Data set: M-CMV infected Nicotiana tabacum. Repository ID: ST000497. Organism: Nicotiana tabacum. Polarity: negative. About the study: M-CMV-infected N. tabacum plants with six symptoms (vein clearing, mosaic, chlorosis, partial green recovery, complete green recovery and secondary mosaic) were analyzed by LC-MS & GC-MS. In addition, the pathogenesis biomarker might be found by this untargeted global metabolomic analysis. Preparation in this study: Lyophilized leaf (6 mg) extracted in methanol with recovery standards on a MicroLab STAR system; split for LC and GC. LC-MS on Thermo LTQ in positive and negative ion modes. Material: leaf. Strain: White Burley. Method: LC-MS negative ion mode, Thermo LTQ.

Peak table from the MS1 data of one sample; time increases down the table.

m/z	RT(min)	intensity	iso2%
288.2	2.06	9.0e2	-
373.2	2.06	8.0e2	-
247.1	2.07	2.0e3	-
292.2	2.07	1.4e3	-
407.2	2.07	1.0e3	-
489.2	2.07	8.5e2	-
356.3	2.07	7.2e2	-
382.1	2.08	3.8e3	-
454.1	2.08	2.3e3	-
504.3	2.08	1.9e3	-
453.2	2.08	1.4e3	-
410.1	2.08	9.2e2	-
234.1	2.08	7.2e2	-
362.7	2.08	7.2e2	-
488.9	2.08	6.8e2	-
449.3	2.09	1.7e3	-
224.0	2.09	8.2e2	-
404.2	2.09	6.8e2	-
254.5	2.09	4.2e3	-
411.2	2.09	1.6e3	-
156.1	2.09	9.9e2	-
236.2	2.10	1.2e3	-
366.2	2.10	8.5e2	-
132.2	2.11	6.1e3	-
235.0	2.11	9.1e2	-
289.2	2.12	3.3e3	-
160.3	2.12	1.9e3	-
544.0	2.12	1.2e3	-
319.4	2.12	9.4e2	-
372.2	2.12	7.1e2	-
182.0	2.13	3.1e3	-
314.8	2.13	1.2e3	-
295.6	2.13	1.1e3	-
593.2	2.13	8.2e2	-
337.2	2.13	7.5e2	-
267.2	2.13	1.5e3	-
221.1	2.13	1.4e3	-
317.2	2.13	9.8e2	-
261.0	2.13	7.9e2	-
595.3	2.14	1.8e3	-
288.2	2.14	1.1e3	-
273.1	2.14	6.7e2	-
98.2	2.15	2.0e3	-
401.2	2.15	1.8e3	-
259.0	2.15	1.5e3	-
272.2	2.15	1.2e3	-
188.1	2.16	5.4e3	-
367.2	2.16	3.9e3	24
231.1	2.16	3.0e3	-
246.1	2.16	1.7e3	-
266.1	2.16	1.7e3	-
529.3	2.16	1.5e3	-
349.3	2.16	1.5e3	-
271.2	2.16	1.4e3	-
879.6	2.16	8.5e2	-
479.1	2.16	8.1e2	-
670.5	2.16	7.1e2	-
939.2	2.17	6.0e3	-
664.4	2.17	3.1e3	11
331.2	2.17	2.0e3	-
230.1	2.17	1.5e3	-
291.3	2.17	1.4e3	-
873.8	2.17	1.3e3	-
262.2	2.17	1.1e3	-
244.2	2.17	1.0e3	-
860.4	2.17	9.4e2	-
395.1	2.17	8.3e2	-
476.4	2.17	8.1e2	-
443.3	2.17	7.1e2	-
430.0	2.17	7.0e2	-
438.5	2.17	3.6e3	-
623.8	2.17	3.6e3	-
248.1	2.17	3.4e3	-
292.1	2.17	3.2e3	13
856.5	2.17	2.9e3	-
253.2	2.17	2.8e3	-
456.3	2.17	1.8e3	-
446.3	2.17	1.5e3	-
948.5	2.17	1.4e3	-
517.1	2.17	8.8e2	-
399.9	2.17	8.6e2	-
873.1	2.17	8.4e2	-
410.1	2.17	8.4e2	-
306.2	2.17	7.7e2	-
455.2	2.18	2.6e3	-
308.1	2.18	1.3e3	-
646.2	2.18	1.1e3	-
280.1	2.18	1.0e3	-
321.2	2.18	1.0e3	-
381.2	2.18	9.3e2	-
451.3	2.18	8.4e2	-
457.0	2.18	7.5e2	-
156.4	2.18	7.0e2	-
855.1	2.18	6.9e2	-
454.0	2.19	2.8e3	-
258.1	2.19	1.3e3	-
509.3	2.19	8.7e2	-
302.0	2.20	1.9e3	-
286.2	2.20	1.2e3	-
301.2	2.20	9.4e2	-
278.2	2.20	7.9e2	-
303.0	2.20	7.9e2	-
295.2	2.20	1.2e3	-
335.2	2.20	9.2e2	-
386.2	2.21	2.1e3	-
314.3	2.21	7.3e2	-
289.0	2.22	4.2e3	-
423.1	2.22	3.1e3	-
245.1	2.22	2.3e3	-
457.3	2.22	1.0e3	-
339.1	2.22	7.6e2	-
288.2	2.22	7.5e2	-
411.3	2.24	1.4e3	-
449.3	2.25	8.8e2	-
265.2	2.25	1.4e3	-
365.3	2.25	9.5e2	-
357.2	2.25	8.5e2	-
289.0	2.27	2.7e3	-
417.3	2.27	2.4e3	-
263.2	2.27	1.5e3	-
895.0	2.27	8.5e2	-
251.0	2.28	3.0e3	-
361.2	2.28	1.2e3	-
461.2	2.28	1.2e3	-
672.3	2.28	7.4e2	-
390.1	2.29	5.3e3	16
350.3	2.29	2.8e3	-
737.0	2.29	2.3e3	-
206.2	2.29	2.3e3	-
86.2	2.29	2.0e3	-
429.9	2.29	1.7e3	-
759.2	2.29	1.7e3	-
431.2	2.29	1.5e3	-
414.1	2.29	1.4e3	-
277.2	2.29	1.3e3	-
406.1	2.29	9.2e2	-
404.2	2.29	8.6e2	-
331.2	2.29	7.3e2	-
319.4	2.29	7.1e2	-
433.2	2.29	6.7e2	-
429.4	2.29	2.6e3	-
407.3	2.29	2.5e3	-
270.1	2.29	1.4e3	-
782.1	2.29	1.4e3	-
408.3	2.29	1.2e3	-
489.5	2.29	8.3e2	-
643.8	2.29	6.7e2	-
592.0	2.30	2.8e3	-
218.0	2.30	2.0e3	-
575.0	2.30	1.1e3	-
317.3	2.30	8.3e2	-
655.4	2.30	7.2e2	-
428.7	2.30	7.0e2	-
415.1	2.30	6.9e2	-
330.3	2.30	6.7e2	-
337.1	2.31	3.5e3	17
336.1	2.31	3.3e3	-
385.2	2.31	1.9e3	-
321.2	2.31	1.7e3	-
388.6	2.31	1.3e3	-
401.1	2.31	7.8e2	-
347.2	2.31	7.8e2	-
423.4	2.31	7.3e2	-
513.2	2.32	8.2e2	-
455.2	2.33	2.4e3	13
393.3	2.33	1.8e3	-
343.1	2.33	1.7e3	-
236.2	2.34	1.0e3	-
289.2	2.34	2.6e3	-
265.1	2.34	1.8e3	-
333.3	2.34	1.0e3	-
363.2	2.34	8.7e2	-
375.3	2.34	7.8e2	-
417.4	2.35	2.5e3	-
784.2	2.35	2.4e3	-
358.4	2.35	9.1e2	-
266.9	2.35	8.5e2	-
416.5	2.35	7.9e2	-
273.1	2.35	7.6e2	-
597.3	2.35	7.5e2	-
447.3	2.35	7.4e2	-
349.3	2.36	1.6e3	-
529.3	2.36	7.1e2	-
462.3	2.36	6.8e2	-
178.2	2.37	2.0e3	-
551.2	2.37	8.7e2	-
345.1	2.37	7.2e2	-
548.1	2.38	7.9e2	-
522.4	2.38	7.5e2	-
458.4	2.38	1.8e3	-
359.2	2.38	1.1e3	-
377.3	2.38	7.8e2	-
390.1	2.39	3.8e3	-
431.3	2.39	1.6e3	-
356.2	2.39	9.3e2	-
467.9	2.39	8.7e2	-
737.9	2.39	8.6e2	-
406.1	2.39	8.3e2	-
471.2	2.39	7.6e2	-
419.2	2.40	1.6e3	-
